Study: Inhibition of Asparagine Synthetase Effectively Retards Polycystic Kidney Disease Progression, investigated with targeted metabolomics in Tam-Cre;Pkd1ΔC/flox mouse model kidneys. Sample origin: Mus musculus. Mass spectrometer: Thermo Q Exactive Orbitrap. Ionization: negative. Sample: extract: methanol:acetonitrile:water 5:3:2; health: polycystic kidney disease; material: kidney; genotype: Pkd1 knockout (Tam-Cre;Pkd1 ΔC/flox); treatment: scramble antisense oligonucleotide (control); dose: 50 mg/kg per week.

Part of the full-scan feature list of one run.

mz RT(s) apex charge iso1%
472.946 46 3.2e5 - -
674.929 46 3.2e5 1 26
592.926 46 3.1e5 - -
426.961 46 3.0e5 - -
166.994 46 3.0e5 - -
420.932 46 2.9e5 - -
227.101 46 2.6e5 - -
173.104 46 2.5e5 - -
665.987 46 2.5e5 - -
494.949 46 2.3e5 - -
756.932 46 2.3e5 - -
614.928 46 2.1e5 - -
570.962 46 1.9e5 - -
860.937 46 1.7e5 - -
556.944 46 1.6e5 - -
213.086 46 1.5e5 - -
802.895 46 1.4e5 - -
622.973 46 1.4e5 - -
846.922 46 1.3e5 - -
255.107 46 1.2e5 - -
734.929 46 1.2e5 - -
928.924 46 1.1e5 - -
884.899 46 1.1e5 - -
317.977 46 1.0e5 - -
562.936 46 1.0e5 - -
564.931 46 9.5e4 - -
504.933 46 8.7e4 - -
503.939 46 8.2e4 - -
234.981 46 7.4e4 - -
616.926 46 6.5e4 - -
766.917 46 6.4e4 - -
666.961 46 6.4e4 - -
278.986 46 6.6e5 - -
584.939 46 5.6e5 1 13
376.963 46 5.3e5 - -
434.948 46 4.6e5 1 14
508.964 46 4.2e5 1 20
248.997 46 4.0e5 - -
748.945 46 3.3e5 - -
444.951 46 3.0e5 - -
658.955 46 2.9e5 - -
770.947 46 2.8e5 1 35
696.931 46 2.7e5 - -
264.971 46 2.6e5 - -
786.921 46 2.4e5 - -
838.935 46 2.0e5 - -
830.947 46 1.9e5 - -
518.949 46 1.9e5 - -
526.954 46 1.8e5 - -
868.924 46 1.8e5 - -
934.954 46 1.1e5 - -
788.880 46 1.1e5 - -
660.913 46 1.1e5 - -
630.960 46 1.0e5 - -
771.927 46 9.6e4 - -
676.887 46 8.2e4 - -
698.889 46 7.0e4 - -
966.900 46 6.7e4 - -
496.963 46 5.8e4 - -
616.944 46 5.8e4 - -
680.957 46 7.5e5 1 20
554.949 46 3.7e5 - -
672.971 46 3.6e5 1 25
576.952 46 3.0e5 - -
410.987 46 2.7e5 - -
492.990 46 2.3e5 - -
690.903 46 2.2e5 - -
772.906 46 1.9e5 - -
852.950 46 1.8e5 - -
144.973 46 1.6e5 - -
740.958 46 1.6e5 - -
606.999 46 1.5e5 - -
578.910 46 1.1e5 - -
950.928 46 9.8e4 - -
936.911 46 9.7e4 - -
942.940 46 8.9e4 - -
714.922 46 8.5e4 - -
128.996 46 8.2e4 - -
428.022 46 7.9e4 - -
715.930 46 7.5e4 - -
572.918 46 7.2e4 - -
224.978 46 4.7e5 - -
502.936 46 3.6e5 - -
540.970 46 3.4e5 - -
704.918 46 3.4e5 - -
622.915 46 3.2e5 1 22
608.900 46 2.4e5 - -
778.934 46 2.2e5 - -
308.980 46 2.0e5 - -
488.959 46 1.9e5 - -
662.908 46 9.9e4 - -
794.909 46 9.5e4 - -
780.893 46 8.3e4 - -
952.884 46 8.3e4 - -
706.918 46 7.6e4 - -
210.963 46 7.3e4 - -
548.957 46 7.2e4 - -
260.976 46 6.1e4 - -
524.938 47 3.9e5 - -
474.941 47 2.5e5 - -
510.923 47 2.3e5 - -
682.916 47 1.8e5 - -
412.946 47 1.7e5 - -
254.968 47 1.6e5 - -
328.984 47 1.5e5 - -
352.945 47 1.5e5 - -
532.925 47 1.3e5 - -
720.892 47 1.3e5 - -
870.882 47 1.2e5 - -
706.877 47 1.1e5 - -
600.913 47 1.1e5 - -
542.928 47 9.0e4 - -
730.896 47 8.5e4 - -
608.939 47 7.6e4 - -
712.906 47 6.5e4 - -
362.948 47 2.5e5 - -
442.935 47 2.1e5 - -
392.937 47 1.9e5 - -
540.912 47 1.9e5 - -
526.896 47 1.4e5 - -
113.993 47 1.2e5 - -
488.920 47 1.2e5 - -
460.925 47 1.2e5 - -
556.886 47 1.1e5 - -
638.889 47 1.1e5 - -
430.935 47 8.9e4 - -
496.907 47 8.7e4 - -
594.884 47 8.7e4 - -
480.933 47 8.4e4 - -
280.945 47 8.3e4 - -
624.874 47 7.9e4 - -
378.922 47 7.9e4 - -
744.911 47 7.7e4 - -
490.915 47 7.5e4 - -
648.892 47 7.1e4 - -
580.905 47 7.1e4 - -
338.929 47 5.8e4 - -
630.902 47 5.8e4 - -
113.024 47 5.8e4 - -
360.932 47 3.6e5 - -
84.991 47 3.4e5 - -
344.958 47 3.1e5 - -
294.960 47 2.1e5 - -
458.909 47 1.2e5 - -
376.906 47 8.9e4 - -
482.928 47 7.2e4 - -
362.890 47 6.7e4 - -
466.954 47 6.4e4 - -
550.915 47 6.2e4 - -
348.932 47 6.2e4 - -
262.955 47 4.4e5 1 6
246.981 47 2.9e5 - -
128.960 47 2.4e5 - -
278.929 47 2.3e5 - -
196.983 47 2.2e5 - -
330.943 47 1.9e5 - -
346.916 47 1.6e5 - -
264.913 47 1.4e5 - -
428.920 47 1.3e5 - -
302.948 47 1.2e5 - -
444.894 47 9.6e4 - -
314.969 47 9.5e4 - -
400.925 47 9.5e4 - -
384.951 47 7.6e4 - -
290.188 47 6.8e4 - -
114.980 48 2.2e5 - -
232.966 48 1.8e5 - -
304.906 48 1.1e5 - -
158.970 48 9.6e4 - -
182.968 48 7.6e4 - -
386.909 48 7.3e4 - -
286.974 48 6.5e4 - -
332.901 48 5.8e4 - -
248.939 48 2.7e5 - -
204.971 48 1.7e5 - -
206.929 48 1.4e5 - -
236.919 48 1.0e5 - -
190.955 48 9.1e4 - -
100.965 48 8.8e4 - -
234.924 48 8.1e4 - -
316.927 48 7.0e4 - -
370.935 48 6.4e4 - -
272.958 48 6.0e4 - -
176.984 48 5.9e4 - -
205.035 48 5.8e4 - -
272.901 48 5.7e4 - -
220.945 48 2.2e5 - -
160.936 48 1.9e5 - -
94.981 48 1.4e5 - -
286.916 48 9.4e4 - -
302.890 48 8.2e4 - -
288.875 48 6.2e4 - -
158.939 48 6.2e4 - -
260.880 48 5.9e4 - -
222.903 48 5.9e4 - -
178.934 48 6.9e4 - -
117.929 49 1.2e5 - -
204.913 49 1.1e5 - -
100.986 49 1.0e5 - -
220.887 49 1.0e5 - -
244.906 49 5.7e4 - -
94.981 49 1.4e5 - -
140.012 49 6.5e4 - -
195.906 50 6.5e4 - -
117.929 51 1.3e5 - -
134.895 51 1.6e5 - -
235.974 51 5.5e5 - -
83.025 51 5.3e5 - -
130.087 51 4.7e5 - -
75.009 51 3.3e5 - -
99.006 51 2.4e5 - -
98.025 51 2.3e5 - -
121.030 52 8.7e4 - -
136.892 52 6.7e4 - -
180.067 52 5.1e5 1 9
151.026 52 4.7e5 1 5
135.031 52 2.4e5 - -
134.047 52 8.9e4 - -
279.039 52 6.7e4 - -
212.090 53 9.4e4 - -
94.981 53 1.2e5 - -
96.970 53 2.7e5 - -
98.025 53 2.7e5 - -
127.001 53 4.2e5 - -
194.906 53 4.0e5 - -
134.895 53 3.4e5 - -
68.014 53 3.1e5 - -
89.024 53 2.5e5 - -
177.968 53 1.7e5 - -
174.992 53 5.7e4 - -
235.974 54 6.6e5 1 1
121.030 54 8.9e4 - -
127.001 54 3.4e5 - -
201.026 54 9.1e4 1 8
94.981 56 1.3e5 - -
92.025 56 8.8e4 - -
127.001 57 3.5e5 - -
134.895 57 3.3e5 - -
136.892 57 1.1e5 - -
80.917 57 4.7e5 - -
78.919 57 4.3e5 - -
177.968 58 2.0e5 - -
127.001 59 3.2e5 - -
134.895 59 2.8e5 - -
117.929 59 1.7e5 - -
235.974 59 6.9e5 - -
75.009 59 3.5e5 1 3
85.004 59 1.1e5 - -
98.025 60 3.1e5 - -
72.009 60 1.5e5 - -
267.074 60 2.6e5 1 13
121.030 60 9.9e4 - -
78.919 60 4.3e5 - -
87.045 61 7.4e4 - -
202.987 61 1.3e5 - -
92.025 61 1.0e5 - -
89.024 61 2.3e5 - -
160.936 62 8.4e4 - -
236.971 63 3.9e5 - -
127.001 63 3.2e5 - -
177.968 63 2.1e5 - -
174.955 63 1.4e5 - -
121.030 63 1.1e5 - -
134.895 63 2.6e5 - -
220.960 63 1.9e5 1 8
94.981 63 1.2e5 - -
201.026 63 8.5e4 - -
176.970 63 7.0e4 - -
74.025 63 3.0e5 - -
72.009 63 1.6e5 - -
161.045 63 6.2e4 - -
68.014 63 3.6e5 1 4
109.041 63 1.6e5 - -
106.041 63 1.5e5 - -
92.025 63 1.1e5 - -
95.025 63 1.1e5 - -
121.030 63 9.5e4 - -
124.052 63 6.2e4 - -
98.025 64 3.3e5 - -
85.004 64 1.4e5 - -
383.114 64 8.6e4 1 19
66.010 64 7.0e4 - -
164.072 65 2.1e5 - -
134.895 65 2.2e5 - -
320.092 66 6.5e4 - -
75.009 66 3.0e5 - -
74.025 66 2.9e5 - -
126.965 68 5.5e5 - -
75.009 68 3.4e5 - -
136.052 68 6.9e4 - -
74.025 68 3.1e5 - -
134.895 68 2.2e5 - -
94.981 68 1.1e5 - -
85.004 69 1.3e5 - -
65.015 69 1.0e5 - -
155.002 69 1.0e5 - -
164.072 69 3.4e5 - -
98.025 69 3.3e5 1 6
97.041 69 2.3e5 - -
109.041 69 1.5e5 - -
92.025 69 1.2e5 - -
82.030 69 7.2e4 - -
84.009 69 6.4e4 - -
80.917 69 4.4e5 - -
134.895 69 2.1e5 - -
127.001 70 3.0e5 - -
235.979 70 5.8e4 - -
117.929 70 1.8e5 - -
85.004 70 1.3e5 - -
201.026 71 9.3e4 - -
80.917 71 4.3e5 - -
94.981 71 1.1e5 - -
93.021 71 9.9e4 - -
236.971 71 3.6e5 - -
74.025 71 3.4e5 - -
112.986 71 1.1e5 - -
127.001 71 2.7e5 - -
134.895 71 2.5e5 - -
87.045 72 7.1e4 - -
75.009 72 3.8e5 - -
177.968 72 2.1e5 - -
121.030 72 9.7e4 - -
120.032 73 1.3e5 - -
114.934 73 8.7e4 - -
141.017 73 5.8e5 - -
132.923 74 6.9e4 - -
72.993 74 9.4e4 - -
109.041 74 1.2e5 - -
201.026 74 1.2e5 - -
127.001 75 2.9e5 - -
113.036 75 1.7e5 - -
85.004 75 1.4e5 - -
134.895 75 2.3e5 - -
89.024 75 2.0e5 - -
109.041 75 1.4e5 - -
121.030 75 9.0e4 - -
216.854 75 5.7e4 - -
80.917 75 4.8e5 - -
75.009 75 3.8e5 - -
74.025 75 3.3e5 - -
102.020 75 6.0e4 - -
72.009 76 1.8e5 - -
94.981 76 1.0e5 - -
160.936 76 7.5e4 - -
75.009 77 3.5e5 - -
116.035 77 9.3e4 - -
176.950 77 5.7e4 - -
134.895 77 2.1e5 - -
85.004 77 1.5e5 - -
106.041 77 1.1e5 1 7
121.030 77 8.3e4 - -
201.026 78 1.3e5 - -
94.981 78 1.0e5 - -
127.001 78 2.7e5 - -
96.970 78 1.1e5 - -
126.965 79 5.9e5 - -
177.968 79 2.1e5 - -
132.923 79 8.1e4 - -
75.009 79 3.4e5 - -
157.087 79 6.7e4 - -
127.001 80 3.0e5 - -
134.895 80 2.8e5 - -
97.041 80 2.1e5 - -
85.004 80 1.6e5 - -
121.030 80 9.2e4 - -
86.025 81 2.0e5 - -
72.009 81 1.8e5 1 4
98.025 81 3.4e5 - -
74.025 81 3.3e5 - -
99.020 81 1.5e5 - -
92.025 81 9.3e4 - -
75.009 81 3.5e5 - -
177.968 81 1.9e5 - -
109.041 81 1.2e5 - -
94.981 81 1.1e5 - -
121.030 81 9.1e4 - -
187.010 82 1.1e5 - -
127.001 82 2.5e5 - -
99.020 83 1.4e5 - -
109.041 83 1.4e5 - -
96.970 83 1.1e5 - -
75.009 85 3.6e5 1 4
98.025 85 3.3e5 - -
74.025 85 3.2e5 - -
85.004 85 1.4e5 - -
69.009 85 1.3e5 - -
101.024 85 1.1e5 - -
177.968 86 2.0e5 - -
177.968 86 1.9e5 - -
187.010 86 1.3e5 - -
74.025 86 3.2e5 - -
134.895 86 1.9e5 - -
121.030 86 9.9e4 - -
127.001 87 2.7e5 - -
94.981 87 1.1e5 - -
126.965 87 5.6e5 - -
97.041 88 2.1e5 - -
187.010 88 1.2e5 - -
112.986 89 1.1e5 - -
177.968 89 1.9e5 - -
